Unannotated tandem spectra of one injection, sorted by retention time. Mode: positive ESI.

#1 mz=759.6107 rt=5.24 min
mz = np.array([184.0729, 683.5452, 701.5575, 759.6087])
intensity = np.array([230, 11, 999, 210])

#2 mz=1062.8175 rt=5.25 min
mz = np.array([184.0722, 540.4765, 664.4705, 665.4767, 700.5330, 701.5543, 702.5577, 712.5098, 715.5628, 723.5415, 724.5007, 724.5430, 725.5512, 740.4944, 822.4993, 1062.8192])
intensity = np.array([135, 100, 114, 26, 16, 999, 85, 22, 16, 803, 16, 125, 49, 17, 47, 869])

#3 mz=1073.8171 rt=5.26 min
mz = np.array([540.4729, 664.4656, 665.4642, 721.2350, 723.5406, 724.5424, 1073.8113])
intensity = np.array([50, 137, 17, 11, 999, 142, 788])

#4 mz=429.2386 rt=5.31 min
mz = np.array([59.0645, 59.0707, 88.1131, 102.1282, 103.1327, 137.0984, 165.0907, 185.1204, 205.1152, 205.1300, 209.1255, 279.2733, 297.0208, 337.3276, 383.3474, 412.3863, 429.2387])
intensity = np.array([10, 7, 46, 13, 8, 15, 392, 18, 28, 30, 14, 11, 6, 24, 19, 33, 999])

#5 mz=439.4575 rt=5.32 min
mz = np.array([83.0890, 88.1137, 89.0603, 100.1161, 102.1272, 133.0818, 239.1300, 239.1500, 240.1555, 352.2241, 352.3535, 398.2860, 422.3918, 439.4632])
intensity = np.array([10, 999, 24, 17, 29, 68, 26, 35, 70, 32, 250, 51, 23, 766])

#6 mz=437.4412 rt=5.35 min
mz = np.array([71.0854, 72.0936, 88.1129, 102.1244, 111.0890, 149.0233, 150.0266, 167.0359, 168.0336, 171.0616, 213.0913, 223.1366, 224.1265, 264.2026, 265.1751, 279.1608, 279.2706, 280.1527, 350.2144, 350.3500, 354.1786, 377.2710, 391.2823, 392.2932, 402.3415, 419.3770, 420.3148, 437.4437])
intensity = np.array([22, 45, 999, 27, 33, 476, 218, 125, 80, 21, 23, 32, 32, 34, 26, 118, 62, 56, 59, 201, 30, 41, 63, 782, 53, 22, 148, 690])

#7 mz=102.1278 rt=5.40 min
mz = np.array([53.0057, 57.0740, 58.0687, 59.9030, 60.0480, 60.0846, 61.0670, 74.0983, 84.0847, 102.1294])
intensity = np.array([7, 11, 24, 5, 328, 340, 5, 7, 6, 999])

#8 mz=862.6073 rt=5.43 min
mz = np.array([184.0723, 414.2694, 415.2599, 415.2769, 502.4941, 594.4545, 602.5137, 711.5453, 713.5389, 774.5658, 775.5634, 777.5184, 802.5197, 804.5495, 862.6013])
intensity = np.array([125, 17, 14, 17, 12, 21, 31, 12, 16, 20, 112, 58, 12, 999, 376])

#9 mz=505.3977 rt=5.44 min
mz = np.array([59.0629, 88.1125, 115.0816, 149.0197, 422.2403, 487.3673])
intensity = np.array([999, 52, 45, 34, 76, 82])

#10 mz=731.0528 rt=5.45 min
mz = np.array([125.0005, 184.0729, 185.0758, 711.5356])
intensity = np.array([26, 999, 126, 19])

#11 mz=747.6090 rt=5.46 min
mz = np.array([184.0726, 644.4484, 671.5386, 689.5523, 693.4402, 729.5967, 741.5485, 742.5565, 743.5559, 743.5901])
intensity = np.array([455, 11, 13, 999, 13, 34, 15, 19, 24, 15])

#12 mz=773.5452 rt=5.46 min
mz = np.array([184.0737, 185.0795, 337.2717, 413.2731, 450.2837, 526.3228, 653.4640, 711.5415, 712.5140, 713.4629, 713.5402, 714.4785, 715.5228, 715.5597, 715.5870, 738.5117, 738.5406, 743.5563, 743.5915, 749.5538, 750.5510, 750.5660, 752.5158, 753.5190, 754.5353, 757.4760, 773.5390])
intensity = np.array([193, 11, 14, 11, 7, 16, 29, 97, 19, 9, 85, 60, 23, 14, 9, 9, 14, 9, 28, 33, 14, 26, 24, 43, 73, 19, 999])

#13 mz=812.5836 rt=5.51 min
mz = np.array([184.0732, 627.5252, 693.4485, 752.5197, 754.5352, 754.6011, 794.5816, 794.6119])
intensity = np.array([152, 63, 21, 103, 999, 14, 17, 18])

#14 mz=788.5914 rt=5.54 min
mz = np.array([184.0721, 599.4986, 647.5209, 730.5331, 771.5109])
intensity = np.array([140, 91, 10, 999, 11])

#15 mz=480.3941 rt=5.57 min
mz = np.array([88.1138, 89.1169, 90.1207, 133.0853, 379.2779, 417.3709, 463.4308, 480.3927])
intensity = np.array([766, 338, 30, 12, 27, 29, 30, 999])

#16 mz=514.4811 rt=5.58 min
mz = np.array([88.1133, 100.1108, 124.0912, 134.0878, 135.0866, 303.1224, 329.2139, 413.2728, 479.4099, 479.4525, 514.4789])
intensity = np.array([749, 48, 25, 26, 13, 29, 51, 34, 12, 49, 999])

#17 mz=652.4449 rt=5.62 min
mz = np.array([88.1097, 101.1054, 102.1273, 262.1040, 413.2659, 495.2619, 495.2792, 617.5212, 635.3567, 652.4426])
intensity = np.array([9, 17, 226, 16, 13, 22, 11, 49, 256, 999])

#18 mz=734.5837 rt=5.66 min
mz = np.array([184.0725, 264.2677, 272.2525, 282.2776, 300.2881, 327.0779, 356.9679, 518.4797, 536.4993, 554.5131, 554.5574, 572.5229, 593.4484, 609.2391, 635.3624, 635.3944, 716.5811])
intensity = np.array([59, 29, 14, 50, 16, 11, 12, 19, 79, 449, 14, 999, 26, 11, 44, 13, 18])

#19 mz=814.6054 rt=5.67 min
mz = np.array([184.0733, 631.4660, 755.4587, 756.5526])
intensity = np.array([114, 111, 112, 999])

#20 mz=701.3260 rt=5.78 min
mz = np.array([184.0729, 683.5524, 684.4679])
intensity = np.array([999, 114, 115])

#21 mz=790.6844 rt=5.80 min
mz = np.array([184.0724, 585.4884, 607.4673, 649.5082, 703.5713, 731.4582, 756.5576, 757.5679, 780.5482, 781.5551, 782.5684, 783.5714, 790.6815])
intensity = np.array([408, 15, 137, 28, 999, 128, 19, 13, 60, 58, 860, 57, 25])

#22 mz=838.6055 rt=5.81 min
mz = np.array([184.0734, 577.5112, 578.5291, 653.5439, 780.5522, 838.5950])
intensity = np.array([129, 10, 34, 12, 999, 448])

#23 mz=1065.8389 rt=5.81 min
mz = np.array([184.0728, 666.4525, 666.4765, 666.5010, 703.5706, 704.5581, 704.5848, 725.5541, 726.5490, 782.5729, 804.5433, 886.6320, 1065.8533])
intensity = np.array([103, 17, 52, 26, 999, 23, 56, 559, 34, 33, 12, 21, 279])

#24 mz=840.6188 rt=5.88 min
mz = np.array([184.0733, 782.5664, 840.6063])
intensity = np.array([113, 999, 374])

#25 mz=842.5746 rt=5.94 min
mz = np.array([184.0737, 185.0777, 361.2733, 502.2928, 544.3416, 546.2973, 651.5351, 659.5050, 692.4968, 693.5153, 694.4908, 750.5455, 751.5728, 752.5437, 752.5753, 753.5754, 753.6174, 755.5346, 782.5059, 782.5318, 783.4648, 783.4980, 783.5725, 784.5727, 799.4767, 811.5242, 812.4907, 824.5605])
intensity = np.array([148, 19, 140, 211, 12, 35, 28, 17, 22, 12, 13, 41, 88, 20, 83, 46, 12, 11, 11, 11, 30, 19, 118, 999, 15, 13, 16, 13])

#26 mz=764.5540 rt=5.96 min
mz = np.array([184.0734, 337.2722, 579.5322, 623.5015, 706.5895])
intensity = np.array([214, 74, 13, 999, 16])

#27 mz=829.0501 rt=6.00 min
mz = np.array([146.9821, 184.0755, 513.2381, 623.5013, 624.4945, 624.5194, 645.4848, 646.4839, 769.4742, 770.4836, 807.5656, 808.5820, 826.9048, 829.0497])
intensity = np.array([51, 31, 31, 97, 36, 23, 999, 766, 906, 835, 21, 23, 22, 203])

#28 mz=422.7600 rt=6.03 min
mz = np.array([86.0975, 125.0002, 163.0160, 231.0694, 295.1936, 365.1691, 366.0362, 367.1923, 372.2768, 419.2508, 422.7627])
intensity = np.array([18, 15, 19, 14, 37, 10, 10, 999, 13, 55, 334])

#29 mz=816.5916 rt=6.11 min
mz = np.array([184.0736, 627.5366, 758.5675, 781.5504, 782.5693, 783.5704, 816.5947])
intensity = np.array([206, 11, 999, 10, 86, 73, 620])

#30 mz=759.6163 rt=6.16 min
mz = np.array([86.0980, 124.9998, 166.0623, 184.0718, 184.8572, 184.9606, 185.0741, 496.3370, 497.3407, 503.3299, 576.5049, 757.1469])
intensity = np.array([50, 120, 21, 999, 71, 52, 429, 34, 49, 21, 29, 211])

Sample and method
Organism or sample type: Homo sapiens
Study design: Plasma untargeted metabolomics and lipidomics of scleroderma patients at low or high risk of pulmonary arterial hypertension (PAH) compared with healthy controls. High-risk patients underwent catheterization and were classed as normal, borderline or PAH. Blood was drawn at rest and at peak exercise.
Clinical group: scleroderma with PAH
Material: plasma
Method: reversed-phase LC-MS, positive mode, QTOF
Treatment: peak exercise
Project: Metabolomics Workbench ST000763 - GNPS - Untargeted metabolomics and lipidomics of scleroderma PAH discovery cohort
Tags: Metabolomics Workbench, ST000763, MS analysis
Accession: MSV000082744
